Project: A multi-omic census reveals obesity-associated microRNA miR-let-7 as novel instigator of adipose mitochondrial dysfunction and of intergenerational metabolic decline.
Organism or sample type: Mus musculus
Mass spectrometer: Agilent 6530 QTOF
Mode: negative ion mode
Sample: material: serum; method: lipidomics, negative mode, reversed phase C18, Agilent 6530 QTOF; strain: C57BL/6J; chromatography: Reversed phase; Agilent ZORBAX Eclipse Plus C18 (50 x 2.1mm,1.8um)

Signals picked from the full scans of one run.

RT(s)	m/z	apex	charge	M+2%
449	638.608	1.3e4	1	13
449	752.602	8.7e3	1	-
450	704.618	1.7e4	1	15
450	758.607	7.1e3	1	-
451	680.587	5.7e3	-	-
452	668.615	4.4e3	1	-
453	666.608	1.0e4	1	-
453	642.558	3.3e3	1	-
454	724.645	2.5e4	1	16
454	700.604	9.6e3	1	55
454	727.623	5.7e3	1	-
454	664.624	1.5e4	1	-
454	778.617	1.1e4	1	19
458	900.713	4.8e3	1	-
458	692.619	8.0e3	1	-
459	810.682	4.1e4	1	16
459	846.658	1.4e4	1	43
459	924.675	1.2e4	1	21
459	870.703	2.9e4	1	20
459	873.684	8.4e3	1	19
460	952.706	9.3e3	1	21
460	970.667	4.5e3	1	-
462	984.742	4.6e3	1	-
464	960.741	3.4e3	1	30
468	688.601	6.3e3	1	41
468	766.617	5.5e3	1	-
468	709.651	3.4e3	-	-
468	715.624	3.2e3	1	21
469	652.624	1.1e4	1	16
470	712.645	1.7e4	1	-
470	529.463	3.1e5	1	8
470	986.757	4.1e3	1	-
472	680.620	1.7e5	1	-
472	620.598	2.2e4	1	12
472	656.575	3.7e4	1	42
473	734.592	1.1e4	1	-
473	666.604	6.0e3	1	-
474	711.631	3.7e3	-	-
474	683.599	2.4e4	-	-
476	710.624	1.1e4	-	-
476	684.593	1.7e4	1	10
477	706.635	1.2e5	1	14
477	646.613	1.7e4	1	12
477	682.597	3.6e4	-	-
477	760.607	1.2e4	1	15
477	736.643	6.6e3	1	-
478	709.616	1.6e4	-	-
483	527.446	3.8e4	1	-
484	682.624	1.3e4	1	-
488	726.660	2.3e4	1	17
488	666.639	1.5e4	1	15
488	780.633	9.3e3	1	15
488	702.616	9.0e3	1	46
489	729.638	5.2e3	1	21
489	709.643	3.6e3	1	-
490	752.675	4.1e3	1	31
491	670.590	1.1e4	-	-
491	634.614	4.9e3	1	-
491	1012.773	4.8e3	1	-
491	697.619	5.6e3	1	-
491	672.589	4.3e3	1	15
492	694.635	3.2e4	1	-
492	748.607	4.2e3	1	-
492	671.593	4.6e3	-	-
493	988.773	4.2e3	1	-
500	736.680	3.5e3	1	-
507	740.675	3.6e3	1	24
510	708.650	9.1e4	1	15
510	684.606	2.7e4	1	43
510	648.629	1.2e4	1	14
511	711.633	1.4e4	1	15
511	762.622	1.1e4	1	15
511	738.663	5.0e3	1	-
521	724.679	3.9e3	1	-
522	711.665	3.6e3	-	-
524	722.666	3.3e3	1	-
525	754.692	3.3e3	1	-
537	738.696	5.9e3	1	21
557	782.722	3.4e3	1	23
557	374.993	3.4e3	-	-
626	456.996	3.4e3	-	-
627	422.130	3.5e3	-	-
631	283.030	3.5e3	-	-
640	775.612	3.4e3	1	45
642	305.215	3.5e3	-	-
662	300.009	3.7e3	-	-
668	309.174	3.3e3	-	-
669	283.030	3.3e3	-	-
671	305.214	6.2e3	-	-
671	621.001	4.0e3	-	-
672	291.198	4.6e3	-	-
675	473.398	3.5e3	-	-
675	265.147	5.0e3	-	-
676	277.183	4.4e3	-	-
679	283.032	3.5e3	-	-
685	155.001	3.3e3	-	-
690	283.028	3.3e3	-	-
695	283.032	3.3e3	-	-
697	119.036	2.6e5	1	-
707	382.012	3.4e3	1	-
733	283.031	3.6e3	-	-
748	288.015	3.7e3	-	-
770	288.013	4.1e3	-	-
780	403.003	3.9e3	-	-
784	288.012	4.3e3	-	-
795	364.977	3.4e3	-	-
798	288.010	4.9e3	-	-
806	288.013	5.0e3	-	-
812	288.011	5.3e3	-	-
821	982.019	1.7e4	-	-
821	248.960	7.0e3	-	-
821	656.885	3.4e3	-	-
822	283.033	3.4e3	-	-
826	288.011	5.4e3	-	-
829	447.016	3.5e3	-	-
844	113.070	3.3e3	-	-
